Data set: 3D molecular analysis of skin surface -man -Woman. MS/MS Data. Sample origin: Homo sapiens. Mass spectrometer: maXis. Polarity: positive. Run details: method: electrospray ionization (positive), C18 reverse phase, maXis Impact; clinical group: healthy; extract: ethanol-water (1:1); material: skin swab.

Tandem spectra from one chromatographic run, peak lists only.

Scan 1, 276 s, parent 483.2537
- 102.071: 54
- 107.091: 43
- 121.067: 39
- 145.098: 43
- 164.093: 50
- 181.044: 47
- 193.090: 50
- 245.153: 39
- 276.145: 45
- 285.109: 94
- 293.167: 38
- 306.171: 41
- 307.175: 50
- 315.119: 48
- 327.108: 44
- 345.275: 38
- 353.268: 42
- 363.364: 57
- 389.744: 39
- 396.198: 51
- 426.149: 44
- 429.302: 46
- 467.220: 43
- 469.251: 40
- 481.240: 65
- 481.283: 100
- 481.733: 42
- 483.259: 72

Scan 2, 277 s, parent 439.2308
- 179.113: 26
- 186.133: 25
- 206.178: 23
- 209.117: 24
- 249.155: 22
- 260.181: 25
- 263.168: 25
- 281.208: 25
- 283.174: 26
- 283.234: 25
- 287.042: 23
- 293.133: 23
- 351.132: 22
- 386.287: 30
- 402.255: 29
- 406.232: 23
- 410.370: 27
- 418.265: 23
- 419.238: 24
- 420.331: 27
- 422.280: 31
- 423.282: 31
- 430.350: 25
- 432.694: 25
- 436.270: 68
- 436.765: 33
- 437.215: 69
- 437.264: 100

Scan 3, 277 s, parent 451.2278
- 95.085: 40
- 106.986: 30
- 109.077: 37
- 165.124: 41
- 167.081: 38
- 207.108: 36
- 211.099: 37
- 215.032: 31
- 221.163: 50
- 224.097: 30
- 226.160: 40
- 241.141: 33
- 266.108: 39
- 277.184: 36
- 284.102: 31
- 321.728: 38
- 345.235: 37
- 351.202: 38
- 363.231: 29
- 371.232: 34
- 391.223: 38
- 393.213: 30
- 428.091: 32
- 429.145: 37
- 435.252: 32
- 448.332: 48
- 449.163: 30
- 449.248: 100

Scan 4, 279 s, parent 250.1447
- 86.044: 47
- 97.996: 40
- 125.098: 83
- 151.072: 64
- 158.081: 95
- 167.050: 100
- 167.176: 53
- 178.105: 62
- 187.040: 97
- 203.075: 69
- 204.071: 90
- 205.153: 79
- 207.116: 84
- 209.034: 65
- 228.098: 79
- 230.219: 97
- 233.157: 69
- 237.121: 88
- 247.176: 83
- 248.110: 72

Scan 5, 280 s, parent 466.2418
- 115.079: 61
- 123.085: 65
- 191.101: 72
- 200.046: 59
- 237.173: 59
- 249.114: 64
- 249.928: 70
- 250.114: 88
- 265.193: 58
- 270.971: 61
- 275.137: 68
- 281.188: 62
- 295.256: 71
- 303.198: 84
- 336.213: 58
- 349.965: 91
- 407.251: 70
- 417.203: 59
- 433.262: 68
- 441.260: 65
- 445.288: 64
- 446.312: 64
- 450.290: 61
- 452.264: 59
- 463.185: 64
- 463.763: 62
- 463.891: 68
- 466.249: 100

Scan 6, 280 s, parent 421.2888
- 97.100: 32
- 120.042: 39
- 163.077: 47
- 163.148: 30
- 165.089: 41
- 192.071: 43
- 207.096: 34
- 239.059: 38
- 239.176: 43
- 243.116: 35
- 293.081: 41
- 303.250: 47
- 313.214: 42
- 331.058: 47
- 335.170: 34
- 339.201: 41
- 353.680: 47
- 355.145: 38
- 378.209: 34
- 383.214: 34
- 385.173: 37
- 386.921: 40
- 405.226: 30
- 412.776: 44
- 419.124: 34
- 419.199: 36
- 419.238: 43
- 421.289: 100

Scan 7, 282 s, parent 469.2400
- 97.065: 19
- 145.117: 20
- 151.111: 17
- 173.069: 20
- 189.041: 18
- 189.127: 21
- 194.093: 18
- 210.120: 19
- 223.014: 17
- 239.105: 18
- 249.189: 18
- 260.794: 19
- 295.193: 27
- 303.187: 19
- 320.672: 28
- 353.130: 22
- 354.122: 23
- 363.083: 18
- 375.135: 19
- 377.938: 20
- 383.257: 20
- 389.697: 18
- 410.092: 21
- 425.209: 20
- 453.441: 22
- 467.213: 19
- 467.262: 19
- 469.240: 100

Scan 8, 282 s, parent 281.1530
- 121.078: 34
- 128.058: 26
- 130.075: 30
- 133.068: 28
- 149.127: 23
- 150.925: 36
- 155.105: 22
- 163.075: 27
- 163.108: 24
- 167.105: 22
- 171.853: 35
- 175.114: 24
- 181.154: 26
- 187.071: 28
- 187.117: 33
- 195.170: 35
- 197.160: 25
- 199.082: 28
- 199.155: 31
- 207.048: 29
- 210.065: 24
- 211.075: 26
- 221.148: 26
- 237.097: 29
- 254.155: 36
- 264.173: 31
- 279.148: 40
- 281.153: 100

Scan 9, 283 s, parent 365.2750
- 124.045: 13
- 126.059: 19
- 142.079: 16
- 161.134: 14
- 175.085: 18
- 179.031: 20
- 183.824: 7
- 189.137: 24
- 203.069: 15
- 209.083: 23
- 213.044: 16
- 227.089: 16
- 240.233: 14
- 248.132: 23
- 249.148: 17
- 262.217: 39
- 301.127: 12
- 302.128: 15
- 306.095: 13
- 306.161: 17
- 320.109: 9
- 323.190: 12
- 331.221: 10
- 363.178: 15
- 363.212: 9
- 365.277: 100

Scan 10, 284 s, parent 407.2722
- 95.089: 68
- 100.052: 58
- 145.067: 73
- 209.123: 74
- 219.141: 74
- 233.130: 89
- 235.283: 82
- 237.109: 67
- 237.198: 70
- 239.167: 58
- 271.148: 67
- 275.121: 58
- 280.141: 58
- 294.125: 92
- 295.099: 55
- 309.219: 89
- 333.195: 61
- 353.186: 68
- 363.148: 83
- 365.126: 89
- 369.123: 100
- 375.220: 58
- 389.202: 58
- 389.246: 56
- 395.704: 76
- 404.982: 70
- 405.222: 62
- 405.256: 67

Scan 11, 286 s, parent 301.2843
- 94.042: 4
- 109.063: 4
- 127.078: 3
- 132.112: 4
- 139.129: 3
- 147.119: 5
- 166.922: 3
- 191.079: 4
- 197.054: 4
- 199.857: 4
- 207.142: 3
- 210.969: 4
- 213.204: 3
- 214.989: 3
- 219.211: 3
- 219.771: 4
- 233.121: 4
- 238.978: 4
- 240.232: 100
- 241.238: 16
- 242.149: 3
- 243.017: 3
- 249.221: 4
- 257.249: 4
- 263.230: 3
- 299.182: 33
- 299.249: 3
- 301.286: 21

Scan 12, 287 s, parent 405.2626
- 145.110: 62
- 151.067: 60
- 171.139: 60
- 187.934: 44
- 207.168: 55
- 213.114: 60
- 227.110: 53
- 228.131: 68
- 233.157: 49
- 237.026: 49
- 243.930: 50
- 297.068: 45
- 299.171: 62
- 313.313: 56
- 323.143: 63
- 341.238: 65
- 360.124: 49
- 361.194: 55
- 367.259: 54
- 385.231: 49
- 387.250: 56
- 389.289: 45
- 402.750: 44
- 403.073: 63
- 403.179: 56
- 403.208: 100
- 403.273: 50
- 405.268: 83

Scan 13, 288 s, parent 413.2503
- 97.102: 72
- 123.085: 55
- 133.070: 71
- 141.075: 60
- 145.105: 100
- 158.114: 58
- 165.810: 83
- 185.040: 60
- 207.102: 77
- 213.166: 58
- 233.951: 58
- 243.163: 49
- 251.769: 68
- 267.086: 68
- 273.144: 52
- 295.222: 78
- 302.145: 66
- 323.308: 78
- 324.178: 74
- 357.700: 78
- 365.180: 71
- 379.239: 55
- 396.238: 62
- 397.217: 75
- 399.242: 54
- 411.237: 71
- 411.251: 66
- 411.339: 60

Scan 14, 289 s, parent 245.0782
- 143.082: 31
- 151.016: 20
- 160.914: 8
- 167.146: 25
- 169.086: 34
- 171.022: 18
- 174.891: 5
- 184.002: 24
- 198.179: 27
- 203.061: 31
- 205.122: 29
- 208.106: 28
- 211.959: 21
- 234.116: 25
- 243.116: 32
- 243.228: 7
- 245.082: 100

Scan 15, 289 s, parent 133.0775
- 116.104: 5
- 117.047: 11
- 133.076: 100

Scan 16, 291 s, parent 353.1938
- 129.078: 18
- 133.031: 18
- 137.064: 20
- 159.107: 17
- 179.095: 17
- 183.824: 8
- 205.116: 8
- 211.834: 9
- 227.906: 13
- 237.121: 21
- 245.767: 16
- 262.978: 19
- 272.141: 11
- 277.211: 16
- 285.183: 15
- 289.095: 21
- 291.156: 14
- 291.197: 17
- 294.214: 18
- 295.123: 19
- 316.159: 19
- 316.683: 10
- 320.761: 17
- 333.198: 11
- 345.719: 23
- 351.163: 17
- 351.216: 32
- 353.190: 100

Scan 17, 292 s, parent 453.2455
- 105.072: 14
- 165.027: 22
- 167.112: 14
- 199.065: 16
- 199.143: 15
- 213.913: 14
- 240.097: 14
- 250.151: 22
- 255.127: 22
- 268.089: 16
- 291.200: 17
- 295.235: 13
- 314.004: 12
- 323.232: 14
- 329.246: 15
- 330.917: 14
- 339.222: 18
- 355.099: 17
- 363.129: 14
- 387.116: 14
- 399.084: 14
- 400.233: 14
- 436.266: 13
- 437.285: 15
- 450.268: 15
- 450.315: 16
- 451.263: 24
- 453.246: 100

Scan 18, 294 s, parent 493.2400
- 140.065: 29
- 147.082: 20
- 153.016: 18
- 154.120: 19
- 165.091: 18
- 167.107: 24
- 179.092: 24
- 197.107: 22
- 209.155: 23
- 263.262: 29
- 267.154: 22
- 323.182: 20
- 332.185: 19
- 333.201: 21
- 336.059: 20
- 340.128: 18
- 345.186: 20
- 353.040: 20
- 374.684: 29
- 433.253: 20
- 438.280: 24
- 443.336: 18
- 449.201: 23
- 460.273: 23
- 466.747: 19
- 491.194: 41
- 491.292: 41
- 493.236: 100

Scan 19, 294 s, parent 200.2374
- 106.990: 20
- 117.071: 19
- 119.918: 25
- 124.085: 21
- 126.984: 16
- 142.048: 14
- 153.053: 18
- 154.984: 24
- 155.110: 16
- 156.113: 24
- 162.065: 25
- 170.110: 17
- 175.122: 24
- 178.190: 12
- 182.964: 25
- 183.093: 16
- 183.171: 18
- 200.238: 100

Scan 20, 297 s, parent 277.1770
- 105.056: 13
- 105.074: 16
- 112.025: 22
- 134.996: 17
- 149.134: 21
- 194.972: 10
- 195.916: 17
- 199.051: 18
- 201.123: 20
- 217.074: 24
- 219.102: 15
- 221.113: 18
- 223.228: 11
- 246.826: 2
- 256.110: 18
- 257.255: 23
- 259.110: 16
- 275.124: 21
- 277.173: 100

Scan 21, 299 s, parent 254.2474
- 113.859: 18
- 156.943: 37
- 160.990: 30
- 187.983: 46
- 188.024: 52
- 193.079: 26
- 195.128: 27
- 197.087: 46
- 239.188: 42
- 252.173: 38
- 254.245: 100

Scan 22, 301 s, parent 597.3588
- 122.056: 22
- 124.090: 14
- 179.071: 16
- 220.953: 14
- 224.100: 17
- 251.169: 16
- 261.081: 14
- 263.146: 18
- 266.160: 16
- 348.693: 18
- 377.238: 15
- 392.287: 15
- 410.044: 16
- 417.167: 21
- 419.161: 15
- 420.237: 17
- 440.232: 15
- 485.204: 15
- 493.334: 18
- 575.006: 23
- 576.324: 16
- 578.337: 19
- 591.936: 19
- 594.336: 15
- 595.127: 25
- 595.339: 35
- 595.797: 19
- 597.360: 100

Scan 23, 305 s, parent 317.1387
- 94.082: 56
- 105.031: 36
- 117.069: 56
- 123.112: 23
- 128.065: 45
- 128.861: 47
- 133.102: 44
- 155.105: 48
- 184.007: 35
- 201.154: 41
- 205.159: 60
- 206.164: 53
- 235.027: 7
- 250.259: 47
- 255.153: 24
- 263.191: 50
- 275.121: 14
- 283.100: 48
- 299.270: 45
- 308.016: 29
- 314.342: 56
- 315.077: 34
- 315.310: 26
- 315.362: 58
- 317.139: 100

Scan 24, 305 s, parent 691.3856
- 105.084: 14
- 146.097: 22
- 161.124: 16
- 171.150: 15
- 187.076: 15
- 217.107: 16
- 339.116: 12
- 381.110: 12
- 399.211: 15
- 413.246: 12
- 424.241: 16
- 437.197: 12
- 465.321: 16
- 513.309: 15
- 524.283: 12
- 533.299: 18
- 607.297: 14
- 609.363: 17
- 630.299: 14
- 652.533: 12
- 654.365: 13
- 657.336: 13
- 671.355: 15
- 682.358: 18
- 688.427: 14
- 688.898: 14
- 689.413: 14
- 691.389: 100

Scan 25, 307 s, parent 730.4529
- 133.088: 36
- 149.097: 41
- 166.062: 45
- 171.141: 100
- 195.996: 45
- 199.155: 44
- 225.141: 35
- 227.131: 39
- 257.111: 43
- 259.873: 46
- 280.191: 41
- 281.171: 45
- 291.214: 37
- 305.176: 35
- 325.243: 37
- 333.300: 36
- 365.184: 43
- 371.179: 37
- 379.251: 36
- 395.161: 38
- 413.217: 36
- 419.218: 40
- 457.221: 36
- 485.199: 36
- 496.109: 46
- 596.239: 38
- 663.340: 50
- 730.447: 96

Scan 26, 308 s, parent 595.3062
- 101.062: 26
- 112.997: 27
- 117.067: 27
- 133.093: 25
- 209.074: 32
- 214.123: 26
- 236.071: 30
- 237.989: 30
- 248.110: 32
- 278.120: 25
- 284.022: 28
- 291.153: 25
- 305.169: 38
- 334.161: 27
- 361.224: 31
- 386.275: 25
- 413.112: 27
- 421.274: 27
- 457.187: 34
- 472.907: 25
- 521.784: 27
- 527.693: 27
- 560.674: 28
- 563.293: 35
- 570.324: 29
- 581.284: 30
- 593.337: 98
- 595.315: 100

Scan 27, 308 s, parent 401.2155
- 139.134: 87
- 158.958: 56
- 171.092: 54
- 171.136: 66
- 202.083: 70
- 217.107: 60
- 225.045: 60
- 231.147: 54
- 235.836: 60
- 241.137: 53
- 244.079: 57
- 254.127: 67
- 284.159: 100
- 297.236: 61
- 305.134: 61
- 319.142: 57
- 324.149: 63
- 338.332: 61
- 339.127: 67
- 341.893: 59
- 342.176: 83
- 354.136: 64
- 357.207: 64
- 380.178: 64
- 383.176: 56
- 399.171: 70
- 399.212: 63
- 399.303: 60

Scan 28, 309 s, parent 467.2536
- 119.089: 23
- 147.121: 19
- 171.141: 37
- 175.154: 17
- 230.101: 21
- 279.166: 16
- 349.194: 17
- 350.189: 22
- 381.246: 17
- 388.680: 25
- 391.093: 16
- 393.209: 22
- 407.240: 19
- 411.241: 17
- 433.274: 22
- 444.997: 25
- 456.264: 21
- 457.255: 31
- 457.762: 17
- 459.454: 17
- 460.738: 24
- 464.263: 23
- 464.762: 20
- 464.900: 19
- 465.185: 19
- 465.255: 48
- 465.311: 17
- 467.256: 100

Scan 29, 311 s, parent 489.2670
- 121.062: 25
- 125.098: 22
- 145.057: 20
- 171.118: 17
- 177.108: 19
- 211.111: 26
- 217.130: 17
- 222.161: 17
- 241.116: 18
- 263.004: 24
- 287.281: 20
- 292.220: 19
- 307.161: 25
- 339.208: 22
- 349.206: 21
- 353.934: 18
- 387.143: 21
- 388.107: 26
- 436.681: 21
- 456.268: 20
- 459.210: 25
- 470.365: 20
- 478.284: 41
- 478.771: 21
- 486.258: 33
- 487.264: 21
- 487.468: 24
- 489.266: 100

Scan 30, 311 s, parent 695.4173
- 131.066: 59
- 177.119: 89
- 184.077: 73
- 199.126: 83
- 221.139: 72
- 257.191: 59
- 283.117: 65
- 287.146: 59
- 297.263: 77
- 351.221: 68
- 352.268: 56
- 377.261: 56
- 407.231: 66
- 435.318: 58
- 450.255: 59
- 454.221: 72
- 461.225: 82
- 463.198: 58
- 487.288: 59
- 511.304: 68
- 520.371: 55
- 555.352: 59
- 584.445: 68
- 633.282: 59
- 653.718: 58
- 654.354: 100
- 676.448: 55
- 693.373: 86

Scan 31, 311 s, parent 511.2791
- 95.050: 29
- 111.042: 30
- 169.848: 29
- 172.143: 32
- 173.079: 34
- 175.117: 26
- 189.134: 26
- 193.937: 37
- 205.113: 27
- 221.113: 31
- 223.097: 34
- 231.128: 34
- 252.261: 33
- 316.155: 27
- 319.668: 32
- 339.200: 40
- 367.247: 29
- 392.996: 32
- 394.651: 29
- 433.970: 34
- 439.001: 39
- 450.222: 29
- 465.750: 45
- 473.244: 35
- 495.263: 28
- 500.285: 30
- 509.290: 72
- 511.283: 100

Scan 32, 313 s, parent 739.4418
- 135.005: 53
- 164.031: 68
- 261.183: 48
- 283.163: 57
- 339.028: 48
- 352.076: 56
- 383.214: 68
- 387.151: 49
- 491.307: 88
- 559.299: 66
- 565.311: 61
- 582.320: 53
- 613.179: 65
- 629.536: 49
- 639.256: 49
- 683.309: 52
- 692.789: 55
- 713.395: 74
- 735.407: 52
- 735.455: 61
- 736.259: 60
- 736.379: 86
- 737.056: 68
- 737.245: 99
- 737.380: 60
- 737.427: 86
- 737.437: 100
- 739.451: 81

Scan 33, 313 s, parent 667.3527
- 199.101: 60
- 246.195: 37
- 251.126: 44
- 316.849: 48
- 321.132: 45
- 337.238: 40
- 370.098: 39
- 401.197: 37
- 410.164: 45
- 411.685: 50
- 422.251: 40
- 423.216: 42
- 453.276: 40
- 513.295: 44
- 547.920: 41
- 576.046: 38
- 611.890: 40
- 626.604: 41
- 631.015: 37
- 634.089: 38
- 658.908: 42
- 664.293: 37
- 664.367: 91
- 665.312: 66
- 665.365: 100
- 665.388: 72
- 665.409: 42
- 667.351: 61

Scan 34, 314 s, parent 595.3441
- 209.085: 24
- 222.058: 28
- 241.131: 33
- 245.134: 49
- 275.124: 28
- 279.119: 29
- 285.046: 29
- 293.136: 26
- 322.174: 27
- 324.239: 26
- 337.147: 25
- 387.935: 29
- 407.195: 26
- 413.217: 32
- 444.275: 26
- 456.081: 26
- 456.214: 25
- 535.295: 30
- 541.960: 28
- 544.358: 29
- 551.312: 27
- 575.297: 25
- 576.481: 33
- 581.524: 35
- 592.311: 30
- 593.303: 40
- 593.329: 54
- 595.346: 100

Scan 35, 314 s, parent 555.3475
- 124.994: 52
- 135.091: 54
- 171.142: 57
- 173.113: 45
- 191.071: 47
- 227.139: 46
- 228.140: 57
- 231.126: 42
- 291.119: 43
- 293.211: 47
- 301.146: 62
- 359.180: 43
- 409.153: 42
- 447.241: 52
- 454.790: 44
- 463.121: 52
- 495.197: 42
- 496.322: 45
- 522.512: 48
- 524.798: 47
- 529.193: 53
- 531.292: 44
- 539.348: 43
- 547.832: 48
- 552.416: 52
- 552.778: 48
- 553.193: 44
- 553.305: 100

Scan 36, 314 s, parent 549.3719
- 95.054: 37
- 125.094: 27
- 133.088: 25
- 136.006: 27
- 159.117: 30
- 251.122: 48
- 263.089: 36
- 309.124: 25
- 313.161: 26
- 329.124: 27
- 341.190: 29
- 380.989: 29
- 407.199: 27
- 434.306: 29
- 437.193: 30
- 469.309: 25
- 522.799: 32
- 526.509: 32
- 526.994: 38
- 529.317: 37
- 529.367: 27
- 530.348: 27
- 533.303: 26
- 540.992: 31
- 547.288: 59
- 547.307: 44
- 547.369: 50
- 549.371: 100

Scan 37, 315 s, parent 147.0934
- 88.111: 45
- 103.957: 100
- 104.022: 50
- 105.953: 49
- 106.025: 49
- 109.994: 41
- 119.937: 49
- 121.968: 71
- 128.955: 37
- 129.113: 66
- 129.964: 45
- 130.998: 49
- 131.966: 70
- 144.987: 41
- 147.092: 61

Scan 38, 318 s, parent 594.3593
- 134.146: 51
- 147.077: 56
- 153.097: 59
- 177.095: 63
- 191.066: 65
- 199.023: 52
- 211.090: 59
- 227.122: 63
- 251.144: 57
- 307.192: 61
- 309.215: 58
- 337.228: 56
- 351.180: 72
- 381.211: 65
- 409.213: 52
- 409.272: 70
- 436.748: 65
- 454.692: 67
- 461.248: 57
- 503.160: 61
- 517.148: 66
- 517.284: 54
- 546.142: 65
- 561.372: 57
- 571.028: 57
- 591.344: 100
- 591.400: 71
- 592.349: 84

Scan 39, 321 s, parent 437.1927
- 96.077: 4
- 180.143: 3
- 183.099: 4
- 225.108: 3
- 229.076: 4
- 255.099: 4
- 271.754: 3
- 289.173: 3
- 291.958: 3
- 321.653: 5
- 323.888: 3
- 326.993: 3
- 338.662: 4
- 350.699: 4
- 376.983: 5
- 388.786: 3
- 390.794: 4
- 401.222: 4
- 402.259: 3
- 410.373: 3
- 416.996: 3
- 417.273: 4
- 421.279: 4
- 422.354: 4
- 427.206: 3
- 435.198: 3
- 435.270: 9
- 437.194: 100

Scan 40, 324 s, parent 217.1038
- 97.059: 7
- 174.128: 15
- 191.019: 7
- 215.053: 6
- 217.105: 100

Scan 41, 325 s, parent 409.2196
- 110.069: 11
- 112.040: 12
- 122.959: 15
- 131.007: 16
- 183.061: 11
- 185.202: 10
- 195.036: 16
- 253.192: 13
- 257.044: 12
- 263.239: 15
- 272.989: 10
- 295.082: 15
- 341.245: 13
- 342.180: 16
- 352.248: 16
- 363.209: 11
- 364.062: 21
- 367.229: 17
- 369.230: 16
- 370.259: 12
- 376.701: 16
- 390.672: 11
- 391.676: 18
- 394.276: 12
- 407.163: 26
- 407.197: 11
- 407.236: 29
- 409.220: 100

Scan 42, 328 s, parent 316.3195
- 139.181: 16
- 142.936: 15
- 143.115: 12
- 144.834: 18
- 150.144: 21
- 151.131: 4
- 154.076: 18
- 155.108: 19
- 164.085: 12
- 177.935: 5
- 194.917: 13
- 212.974: 16
- 230.164: 12
- 232.981: 9
- 243.222: 16
- 268.269: 13
- 275.028: 7
- 275.160: 13
- 279.741: 19
- 281.205: 11
- 293.058: 12
- 298.314: 16
- 306.136: 20
- 310.782: 6
- 314.175: 21
- 314.272: 9
- 314.328: 14
- 316.319: 100

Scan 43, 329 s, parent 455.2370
- 105.064: 16
- 126.129: 15
- 135.012: 12
- 154.947: 12
- 217.113: 18
- 227.062: 19
- 229.146: 13
- 254.965: 15
- 259.219: 16
- 287.129: 12
- 309.198: 11
- 327.008: 9
- 354.234: 14
- 358.819: 10
- 365.157: 9
- 379.131: 13
- 393.233: 12
- 398.210: 13
- 410.201: 15
- 413.201: 11
- 415.271: 11
- 419.255: 11
- 435.227: 10
- 440.253: 11
- 448.227: 13
- 453.192: 10
- 453.278: 15
- 455.237: 100

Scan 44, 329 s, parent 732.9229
- 125.103: 36
- 184.180: 44
- 189.126: 55
- 191.107: 40
- 199.172: 86
- 211.062: 53
- 251.232: 38
- 277.075: 59
- 323.236: 41
- 375.108: 41
- 419.243: 38
- 423.193: 36
- 433.249: 42
- 451.258: 38
- 455.243: 63
- 487.306: 41
- 548.331: 39
- 601.202: 49
- 699.411: 41
- 702.409: 39
- 722.924: 39
- 728.760: 51
- 729.196: 49
- 729.419: 91
- 729.940: 44
- 730.431: 53
- 731.408: 85
- 732.917: 100

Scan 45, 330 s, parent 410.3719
- 96.883: 8
- 109.102: 9
- 111.057: 8
- 143.933: 9
- 200.128: 8
- 215.889: 9
- 239.096: 8
- 245.038: 8
- 250.215: 10
- 251.188: 8
- 251.911: 8
- 257.042: 8
- 331.127: 10
- 333.118: 9
- 337.159: 10
- 341.249: 9
- 348.103: 10
- 349.657: 9
- 358.321: 9
- 373.249: 8
- 375.343: 9
- 376.323: 11
- 393.346: 15
- 394.347: 8
- 405.154: 8
- 406.935: 8
- 408.241: 8
- 410.373: 100

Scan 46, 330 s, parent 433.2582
- 105.070: 44
- 107.061: 39
- 135.080: 37
- 173.090: 28
- 185.918: 34
- 210.126: 37
- 233.160: 39
- 237.150: 100
- 237.290: 31
- 277.175: 42
- 297.157: 38
- 309.163: 31
- 320.698: 46
- 341.069: 38
- 343.160: 29
- 345.964: 38
- 351.285: 34
- 357.237: 41
- 371.191: 34
- 373.183: 42
- 380.186: 34
- 385.150: 46
- 390.216: 37
- 395.196: 31
- 410.177: 34
- 415.214: 34
- 417.220: 30
- 433.252: 68

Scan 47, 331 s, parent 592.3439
- 149.095: 61
- 167.074: 56
- 195.001: 57
- 199.165: 65
- 221.143: 53
- 228.134: 53
- 230.107: 77
- 248.985: 59
- 249.180: 59
- 316.998: 68
- 374.199: 59
- 385.224: 64
- 404.265: 57
- 415.267: 67
- 434.253: 68
- 439.208: 72
- 463.220: 76
- 477.954: 68
- 480.311: 65
- 541.585: 67
- 559.262: 56
- 567.244: 71
- 576.310: 57
- 577.280: 55
- 588.934: 57
- 589.305: 55
- 590.341: 55
- 592.337: 100

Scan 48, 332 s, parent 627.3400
- 123.085: 49
- 125.103: 56
- 161.058: 58
- 163.113: 53
- 179.130: 54
- 190.123: 46
- 210.077: 46
- 227.130: 47
- 241.178: 52
- 255.853: 57
- 300.297: 77
- 323.240: 45
- 363.266: 47
- 396.207: 55
- 397.221: 56
- 404.209: 47
- 425.225: 48
- 439.085: 47
- 458.149: 47
- 477.280: 47
- 490.329: 52
- 503.326: 67
- 557.292: 53
- 561.382: 48
- 609.334: 60
- 625.319: 71
- 625.397: 63
- 627.337: 100

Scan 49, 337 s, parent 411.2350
- 127.112: 18
- 157.100: 14
- 159.117: 14
- 176.122: 16
- 203.126: 16
- 209.178: 14
- 210.970: 12
- 223.746: 16
- 257.073: 10
- 264.151: 16
- 279.223: 12
- 304.103: 13
- 313.123: 13
- 337.093: 16
- 338.208: 12
- 351.942: 11
- 353.167: 18
- 355.118: 12
- 365.199: 10
- 367.366: 14
- 370.738: 13
- 380.174: 22
- 388.171: 27
- 395.165: 11
- 395.280: 12
- 409.194: 12
- 409.226: 16
- 411.234: 100

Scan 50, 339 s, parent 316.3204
- 105.040: 7
- 121.102: 4
- 125.100: 4
- 127.113: 4
- 141.096: 5
- 149.059: 12
- 150.064: 6
- 155.076: 3
- 163.148: 4
- 173.087: 4
- 176.156: 5
- 181.189: 4
- 185.018: 5
- 196.970: 4
- 225.186: 4
- 245.219: 4
- 254.260: 4
- 259.155: 4
- 264.238: 4
- 268.180: 4
- 273.134: 5
- 278.206: 4
- 279.199: 4
- 281.252: 4
- 282.033: 4
- 288.747: 4
- 314.346: 4
- 316.320: 100

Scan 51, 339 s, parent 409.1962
- 159.079: 10
- 177.129: 8
- 184.083: 6
- 199.163: 10
- 199.874: 7
- 208.129: 8
- 223.062: 6
- 237.088: 8
- 250.208: 6
- 292.152: 7
- 293.225: 8
- 306.227: 6
- 310.238: 8
- 315.162: 7
- 324.160: 8
- 330.758: 9
- 343.171: 10
- 350.990: 6
- 376.080: 10
- 377.316: 7
- 390.185: 11
- 394.106: 11
- 399.191: 10
- 402.203: 7
- 406.758: 7
- 407.183: 7
- 407.258: 7
- 409.197: 100
